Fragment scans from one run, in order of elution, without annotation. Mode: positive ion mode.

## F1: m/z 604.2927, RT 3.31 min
116.069 (18) 136.078 (52) 142.048 (14) 155.079 (15) 169.131 (45) 197.127 (45) 263.134 (17) 322.395 (16) 326.169 (36) 339.170 (15) 354.165 (17) 396.480 (15) 414.238 (16) 421.696 (14) 448.708 (19) 453.858 (18) 536.842 (14) 604.295 (100)

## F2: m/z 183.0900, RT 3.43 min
97.970 (4) 98.960 (3) 101.953 (6) 115.055 (16) 116.054 (4) 116.971 (3) 132.048 (2) 135.941 (2) 137.003 (2) 140.047 (6) 142.066 (5) 143.075 (5) 156.085 (2) 167.059 (3) 168.067 (7) 181.077 (4) 181.102 (3) 183.091 (100)

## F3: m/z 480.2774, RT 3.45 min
127.086 (13) 155.082 (48) 183.149 (19) 184.152 (8) 211.139 (8) 224.100 (9) 240.166 (9) 268.167 (7) 276.110 (8) 337.187 (8) 337.227 (26) 365.220 (51) 366.217 (9) 382.825 (9) 383.016 (8) 389.835 (11) 420.695 (8) 480.282 (100)

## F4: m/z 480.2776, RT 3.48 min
127.087 (33) 153.100 (15) 155.081 (72) 156.083 (15) 181.142 (25) 183.147 (55) 211.141 (20) 221.898 (15) 240.168 (26) 250.158 (19) 252.133 (35) 337.222 (31) 365.222 (37) 394.146 (17) 410.209 (17) 414.189 (16) 414.218 (16) 480.282 (100)

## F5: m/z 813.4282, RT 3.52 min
183.149 (24) 187.071 (10) 211.145 (14) 212.143 (8) 217.116 (38) 218.123 (13) 241.115 (9) 270.111 (10) 286.141 (13) 294.181 (9) 312.190 (39) 318.167 (10) 319.162 (12) 354.202 (9) 496.272 (12) 511.289 (10) 529.312 (11) 813.433 (100)

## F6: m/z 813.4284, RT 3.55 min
169.139 (15) 183.149 (22) 187.068 (17) 195.106 (23) 199.108 (21) 217.116 (26) 241.122 (14) 286.140 (24) 287.138 (15) 294.181 (21) 302.171 (13) 312.191 (42) 318.169 (17) 319.161 (16) 498.251 (17) 510.299 (13) 528.418 (16) 813.430 (100)

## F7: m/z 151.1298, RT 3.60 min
98.976 (5) 107.071 (15) 110.009 (6) 111.011 (9) 119.075 (8) 120.081 (24) 125.020 (7) 131.036 (8) 132.004 (19) 133.009 (14) 133.090 (6) 134.005 (7) 134.096 (41) 135.104 (100) 136.109 (16) 137.106 (10) 149.119 (9) 151.130 (30)

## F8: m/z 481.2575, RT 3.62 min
129.071 (10) 144.117 (10) 158.059 (12) 260.130 (16) 261.126 (13) 265.123 (14) 282.098 (11) 294.130 (11) 315.012 (11) 317.968 (12) 358.041 (13) 361.912 (14) 372.318 (11) 379.115 (10) 399.175 (12) 415.401 (12) 425.115 (11) 481.260 (100)

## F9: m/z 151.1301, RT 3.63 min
100.954 (4) 101.938 (4) 107.052 (5) 107.072 (7) 110.005 (4) 111.089 (4) 120.078 (9) 121.082 (6) 122.093 (4) 124.009 (5) 128.962 (4) 132.003 (9) 134.097 (18) 134.938 (5) 135.103 (100) 136.105 (9) 148.105 (6) 151.131 (18)

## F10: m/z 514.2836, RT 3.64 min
150.054 (6) 159.077 (9) 187.072 (19) 229.154 (100) 230.159 (17) 242.121 (5) 283.078 (5) 285.101 (5) 286.134 (8) 287.136 (5) 303.168 (5) 324.377 (5) 343.704 (6) 383.191 (6) 425.673 (5) 428.866 (5) 438.231 (5) 514.284 (11)

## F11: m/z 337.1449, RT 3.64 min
203.912 (14) 208.108 (13) 210.096 (13) 217.131 (15) 225.109 (16) 234.115 (13) 259.091 (13) 260.095 (13) 266.119 (12) 282.134 (12) 284.083 (13) 290.940 (12) 297.121 (15) 306.147 (21) 315.138 (14) 321.106 (12) 325.708 (16) 337.148 (100)

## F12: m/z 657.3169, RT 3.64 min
235.094 (12) 320.133 (13) 332.932 (14) 434.050 (13) 459.217 (15) 469.224 (12) 483.571 (12) 498.228 (11) 525.193 (11) 538.854 (12) 556.275 (43) 557.281 (12) 595.315 (16) 605.174 (12) 613.321 (12) 640.329 (18) 652.294 (12) 657.319 (100)

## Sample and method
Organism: Fusobacterium periodonticum
Mass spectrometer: maXis
Material: biofilm extract
Dataset: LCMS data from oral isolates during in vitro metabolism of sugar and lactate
